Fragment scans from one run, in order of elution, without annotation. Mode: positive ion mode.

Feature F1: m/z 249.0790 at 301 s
Peak,M/Z,I(rel)
1,95.044,451
2,115.058,433
3,117.071,490
4,133.065,1000
5,175.082,397
6,206.097,719
7,207.114,716
8,208.115,373
9,217.093,373
10,234.096,458

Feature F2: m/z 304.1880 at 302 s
Peak,M/Z,I(rel)
1,143.078,132
2,143.087,125
3,189.139,107
4,204.139,1000
5,205.144,222
6,222.149,439
7,223.149,187
8,223.160,122
9,258.189,127
10,263.137,138

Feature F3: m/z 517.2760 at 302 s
Peak,M/Z,I(rel)
1,70.066,516
2,185.125,304
3,185.132,622
4,213.123,491
5,288.152,1000
6,326.168,338
7,340.187,625
8,383.121,664
9,385.204,881
10,517.276,321

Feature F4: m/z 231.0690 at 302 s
Peak,M/Z,I(rel)
1,91.056,99
2,115.068,85
3,118.067,365
4,130.066,108
5,132.081,368
6,137.026,95
7,145.106,128
8,158.095,152
9,174.127,1000
10,174.138,126

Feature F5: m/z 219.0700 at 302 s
Peak,M/Z,I(rel)
1,103.059,169
2,107.049,592
3,115.057,244
4,119.034,173
5,131.049,448
6,131.086,185
7,145.099,217
8,158.075,1000
9,159.077,214
10,170.026,465

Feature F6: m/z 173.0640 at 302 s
Peak,M/Z,I(rel)
1,115.054,605
2,116.062,491
3,117.060,417
4,127.055,337
5,128.062,480
6,129.070,1000
7,143.086,372
8,144.080,335
9,157.065,771
10,158.074,870

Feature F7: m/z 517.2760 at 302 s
Peak,M/Z,I(rel)
1,70.065,405
2,70.070,599
3,185.130,826
4,213.128,270
5,227.102,492
6,288.140,296
7,288.156,1000
8,340.189,935
9,385.209,859
10,439.252,537

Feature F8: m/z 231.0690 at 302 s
Peak,M/Z,I(rel)
1,115.056,120
2,118.064,181
3,120.080,141
4,130.064,146
5,132.078,302
6,144.080,159
7,145.092,103
8,156.082,108
9,159.104,178
10,174.127,1000

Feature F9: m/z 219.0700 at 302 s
Peak,M/Z,I(rel)
1,107.047,523
2,107.055,426
3,129.073,322
4,131.050,323
5,131.088,345
6,144.057,307
7,145.101,548
8,158.072,1000
9,159.079,414
10,173.098,332

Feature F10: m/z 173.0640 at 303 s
Peak,M/Z,I(rel)
1,115.056,861
2,127.053,383
3,128.065,605
4,129.067,457
5,130.073,559
6,130.082,375
7,144.080,619
8,144.091,374
9,157.063,1000
10,158.072,934

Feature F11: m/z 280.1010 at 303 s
Peak,M/Z,I(rel)
1,121.030,58
2,149.023,220
3,222.093,261
4,223.099,51
5,236.108,59
6,237.112,58
7,250.087,93
8,264.100,88
9,265.110,1000
10,266.113,72

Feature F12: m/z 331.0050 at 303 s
Peak,M/Z,I(rel)
1,123.079,72
2,167.042,78
3,167.051,107
4,249.125,488
5,268.089,197
6,269.095,240
7,287.114,72
8,296.088,117
9,297.090,1000
10,298.098,236

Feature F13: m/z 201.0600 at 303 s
Peak,M/Z,I(rel)
1,115.055,544
2,117.067,296
3,127.058,507
4,128.063,337
5,129.073,420
6,130.079,345
7,144.060,536
8,153.075,352
9,158.073,1000
10,186.069,275

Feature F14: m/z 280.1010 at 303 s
Peak,M/Z,I(rel)
1,121.029,82
2,149.023,217
3,194.099,77
4,222.093,269
5,237.118,61
6,250.090,92
7,251.092,38
8,264.104,123
9,265.110,1000
10,266.113,112

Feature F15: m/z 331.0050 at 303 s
Peak,M/Z,I(rel)
1,123.083,79
2,167.047,75
3,249.124,88
4,268.086,89
5,269.093,270
6,270.102,114
7,291.126,62
8,296.084,97
9,297.092,1000
10,298.096,347

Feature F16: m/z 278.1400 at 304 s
Peak,M/Z,I(rel)
1,91.054,64
2,118.060,57
3,119.079,86
4,120.080,268
5,130.065,73
6,197.128,71
7,201.047,1000
8,214.157,164
9,214.170,92
10,232.169,356

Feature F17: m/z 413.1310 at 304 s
Peak,M/Z,I(rel)
1,100.111,420
2,114.091,1000
3,148.120,260
4,182.154,373
5,209.164,282
6,210.151,785
7,215.085,705
8,215.131,502
9,251.125,323
10,259.059,270

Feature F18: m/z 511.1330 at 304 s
Peak,M/Z,I(rel)
1,207.065,36
2,263.129,20
3,346.109,40
4,347.106,157
5,348.101,391
6,349.103,1000
7,350.110,30
8,437.257,28

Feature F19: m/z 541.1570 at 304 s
Peak,M/Z,I(rel)
1,114.096,492
2,184.080,280
3,207.064,212
4,215.083,721
5,228.163,469
6,257.094,854
7,341.244,1000
8,346.127,412
9,410.301,383
10,523.397,316

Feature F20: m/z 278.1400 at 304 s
Peak,M/Z,I(rel)
1,103.054,34
2,119.075,87
3,120.076,37
4,120.084,76
5,130.066,106
6,137.108,28
7,201.048,1000
8,214.156,56
9,232.170,62
10,247.110,29

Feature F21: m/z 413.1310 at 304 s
Peak,M/Z,I(rel)
1,114.090,1000
2,147.120,298
3,155.134,294
4,182.153,208
5,210.150,424
6,220.191,354
7,227.184,191
8,228.162,191
9,279.118,191
10,349.201,308

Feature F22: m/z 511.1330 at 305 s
Peak,M/Z,I(rel)
1,207.068,111
2,347.102,177
3,347.117,238
4,348.101,290
5,348.117,135
6,349.088,173
7,349.105,1000
8,350.101,102
9,365.171,52
10,493.264,60

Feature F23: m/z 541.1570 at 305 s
Peak,M/Z,I(rel)
1,114.094,615
2,215.084,661
3,228.156,233
4,257.094,446
5,297.224,208
6,323.235,181
7,340.256,170
8,341.239,412
9,341.253,1000
10,523.384,384

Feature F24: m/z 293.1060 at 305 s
Peak,M/Z,I(rel)
1,79.055,178
2,129.063,263
3,172.038,293
4,193.133,183
5,212.107,1000
6,212.124,424
7,219.123,170
8,262.075,345
9,263.087,235
10,293.106,268

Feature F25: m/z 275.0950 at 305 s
Peak,M/Z,I(rel)
1,119.090,203
2,132.076,236
3,135.098,223
4,158.044,340
5,162.138,198
6,194.158,249
7,214.029,1000
8,215.039,200
9,242.017,457
10,243.099,353

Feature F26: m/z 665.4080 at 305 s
Peak,M/Z,I(rel)
1,211.135,28
2,245.146,52
3,245.153,92
4,245.165,40
5,308.208,33
6,342.203,1000
7,343.206,136
8,421.279,50
9,455.284,30
10,455.311,46

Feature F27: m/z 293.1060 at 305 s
Peak,M/Z,I(rel)
1,112.114,916
2,129.071,165
3,145.092,138
4,172.040,195
5,179.110,150
6,211.075,204
7,212.108,1000
8,212.152,145
9,234.099,178
10,249.066,164

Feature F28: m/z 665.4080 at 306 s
Peak,M/Z,I(rel)
1,211.146,71
2,245.152,94
3,342.203,1000
4,343.208,105
5,393.288,20
6,421.288,51
7,455.297,28
8,504.202,22
9,552.342,24

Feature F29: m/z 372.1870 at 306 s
Peak,M/Z,I(rel)
1,86.096,328
2,132.101,212
3,147.072,71
4,147.080,309
5,171.080,86
6,226.098,74
7,241.123,1000
8,242.123,112
9,242.136,73
10,291.175,61

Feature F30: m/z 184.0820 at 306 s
Peak,M/Z,I(rel)
1,128.061,491
2,129.074,188
3,130.065,227
4,140.061,214
5,144.084,219
6,154.065,490
7,167.063,406
8,168.078,1000
9,168.090,505
10,169.087,699

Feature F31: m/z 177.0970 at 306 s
Peak,M/Z,I(rel)
1,91.053,1000
2,91.063,225
3,105.068,422
4,105.074,308
5,107.055,260
6,115.057,496
7,119.085,489
8,119.093,233
9,122.081,261
10,129.071,241

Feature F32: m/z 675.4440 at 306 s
Peak,M/Z,I(rel)
1,119.057,690
2,144.099,549
3,145.048,549
4,175.119,522
5,198.091,522
6,288.145,1000
7,298.199,549
8,455.182,513
9,479.775,575
10,601.770,513

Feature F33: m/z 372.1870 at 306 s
Peak,M/Z,I(rel)
1,86.096,255
2,119.087,50
3,132.100,223
4,132.109,74
5,147.047,57
6,147.082,327
7,171.083,76
8,213.123,53
9,241.124,1000
10,242.131,107

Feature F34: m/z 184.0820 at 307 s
Peak,M/Z,I(rel)
1,115.056,486
2,128.062,1000
3,129.069,270
4,130.066,279
5,154.071,366
6,168.076,739
7,168.087,372
8,169.086,267
9,169.095,275
10,182.100,261

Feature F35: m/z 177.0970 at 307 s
Peak,M/Z,I(rel)
1,77.040,167
2,91.055,899
3,91.061,269
4,105.070,656
5,117.069,303
6,119.086,1000
7,122.074,364
8,129.073,275
9,131.089,198
10,133.100,262

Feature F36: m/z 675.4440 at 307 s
Peak,M/Z,I(rel)
1,84.082,230
2,147.088,305
3,178.094,284
4,261.080,239
5,288.145,1000
6,312.109,272
7,383.136,226
8,530.248,239
9,562.418,247
10,644.862,218

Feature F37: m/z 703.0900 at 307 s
Peak,M/Z,I(rel)
1,422.768,146
2,429.235,1000
3,429.253,241
4,430.237,147
5,438.319,154
6,535.355,206
7,572.363,262
8,572.860,192
9,592.381,173
10,634.452,168

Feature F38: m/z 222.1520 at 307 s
Peak,M/Z,I(rel)
1,91.055,104
2,119.083,203
3,119.091,256
4,133.100,105
5,135.083,212
6,137.097,298
7,149.144,116
8,161.096,125
9,162.100,100
10,177.129,1000

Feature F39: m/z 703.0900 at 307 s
Peak,M/Z,I(rel)
1,310.173,154
2,316.712,147
3,332.190,180
4,422.772,140
5,429.236,1000
6,429.252,238
7,430.233,207
8,535.363,232
9,563.351,147
10,634.432,217

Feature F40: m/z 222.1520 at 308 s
Peak,M/Z,I(rel)
1,91.054,157
2,93.987,254
3,105.071,307
4,119.087,532
5,134.110,173
6,135.084,145
7,137.096,426
8,177.127,1000
9,177.136,225
10,181.078,166

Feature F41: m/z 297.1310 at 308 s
Peak,M/Z,I(rel)
1,122.094,231
2,122.101,245
3,149.082,141
4,150.091,373
5,201.118,337
6,216.138,901
7,224.117,107
8,251.119,321
9,265.132,1000
10,266.134,258

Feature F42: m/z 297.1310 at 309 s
Peak,M/Z,I(rel)
1,122.094,74
2,122.102,183
3,150.091,164
4,201.109,99
5,201.121,369
6,216.139,1000
7,224.112,80
8,265.132,383
9,265.147,172
10,266.141,217

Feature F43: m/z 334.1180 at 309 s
Peak,M/Z,I(rel)
1,176.054,214
2,186.094,131
3,190.068,56
4,204.046,99
5,209.083,109
6,218.063,94
7,219.071,1000
8,288.139,57
9,316.137,168
10,316.146,57

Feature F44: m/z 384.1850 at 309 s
Peak,M/Z,I(rel)
1,86.096,112
2,97.063,78
3,104.103,167
4,104.109,299
5,114.092,318
6,121.107,110
7,125.000,96
8,157.095,92
9,184.073,1000
10,292.225,118

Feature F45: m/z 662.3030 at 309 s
Peak,M/Z,I(rel)
1,145.051,69
2,160.077,1000
3,161.083,40
4,319.183,97
5,361.151,50
6,371.119,79
7,448.242,104
8,548.418,46
9,591.239,44
10,631.307,143

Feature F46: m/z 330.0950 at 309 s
Peak,M/Z,I(rel)
1,130.064,99
2,169.078,173
3,256.113,134
4,269.107,383
5,270.110,291
6,271.111,433
7,272.134,86
8,284.119,1000
9,285.127,115
10,286.140,250

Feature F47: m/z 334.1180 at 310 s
Peak,M/Z,I(rel)
1,176.056,190
2,186.093,101
3,204.043,87
4,204.053,86
5,218.062,70
6,218.073,64
7,219.073,1000
8,220.076,127
9,289.098,81
10,316.138,166

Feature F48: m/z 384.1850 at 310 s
Peak,M/Z,I(rel)
1,86.097,92
2,104.106,619
3,114.092,368
4,125.004,75
5,137.097,66
6,155.135,99
7,184.074,1000
8,235.102,66
9,276.745,87
10,367.243,66

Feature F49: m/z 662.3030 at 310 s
Peak,M/Z,I(rel)
1,160.075,1000
2,160.085,208
3,161.082,51
4,448.232,98
5,483.193,74
6,503.243,108
7,533.197,59
8,631.297,106
9,631.323,52
10,635.611,106

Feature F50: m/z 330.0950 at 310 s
Peak,M/Z,I(rel)
1,169.073,150
2,256.097,196
3,257.108,164
4,269.103,167
5,269.114,123
6,270.111,134
7,271.109,429
8,272.114,125
9,284.119,1000
10,286.133,242

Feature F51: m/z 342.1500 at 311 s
Peak,M/Z,I(rel)
1,119.092,53
2,170.061,506
3,171.067,42
4,172.078,84
5,269.104,65
6,269.116,48
7,295.112,96
8,296.119,1000
9,297.111,47
10,297.125,252

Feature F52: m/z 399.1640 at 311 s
Peak,M/Z,I(rel)
1,91.061,83
2,123.082,1000
3,123.090,182
4,130.065,72
5,170.061,104
6,238.096,74
7,308.166,81
8,336.143,85
9,381.179,264
10,381.198,76

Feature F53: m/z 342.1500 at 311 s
Peak,M/Z,I(rel)
1,83.052,36
2,169.080,52
3,170.060,339
4,172.074,37
5,215.087,40
6,261.130,36
7,295.113,67
8,296.118,1000
9,297.115,116
10,297.128,177

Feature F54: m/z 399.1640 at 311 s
Peak,M/Z,I(rel)
1,113.058,134
2,123.082,1000
3,188.068,72
4,211.104,75
5,243.081,80
6,309.182,76
7,381.185,262
8,381.198,82
9,382.163,71
10,382.182,87

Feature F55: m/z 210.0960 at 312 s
Peak,M/Z,I(rel)
1,194.098,97
2,195.104,1000
3,196.107,95
4,196.115,28
5,208.110,23

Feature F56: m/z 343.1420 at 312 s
Peak,M/Z,I(rel)
1,135.079,140
2,237.116,140
3,261.167,142
4,270.115,232
5,279.152,384
6,297.125,183
7,297.137,214
8,297.162,1000
9,298.120,159
10,326.100,225

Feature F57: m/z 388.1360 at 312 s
Peak,M/Z,I(rel)
1,70.066,354
2,114.092,1000
3,121.102,390
4,121.108,548
5,123.086,328
6,133.069,416
7,145.068,275
8,163.115,313
9,262.139,269
10,326.282,256

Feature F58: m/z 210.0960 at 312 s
Peak,M/Z,I(rel)
1,180.080,37
2,194.086,20
3,194.099,87
4,194.108,27
5,195.104,1000
6,196.106,73
7,196.115,29

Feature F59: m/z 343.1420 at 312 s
Peak,M/Z,I(rel)
1,120.087,280
2,134.076,191
3,135.078,183
4,255.114,197
5,279.151,158
6,297.124,397
7,297.164,1000
8,308.209,170
9,328.027,163
10,343.147,254

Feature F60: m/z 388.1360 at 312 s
Peak,M/Z,I(rel)
1,114.092,1000
2,133.067,723
3,162.054,493
4,180.072,489
5,209.166,276
6,220.183,295
7,228.162,323
8,239.184,321
9,342.219,264
10,342.237,254

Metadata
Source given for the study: cover crops
Preparation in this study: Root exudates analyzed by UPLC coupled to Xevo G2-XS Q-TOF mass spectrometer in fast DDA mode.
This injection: material: root exudate
Study: CoverCrop RootExudates LCMS/MS DDA
MassIVE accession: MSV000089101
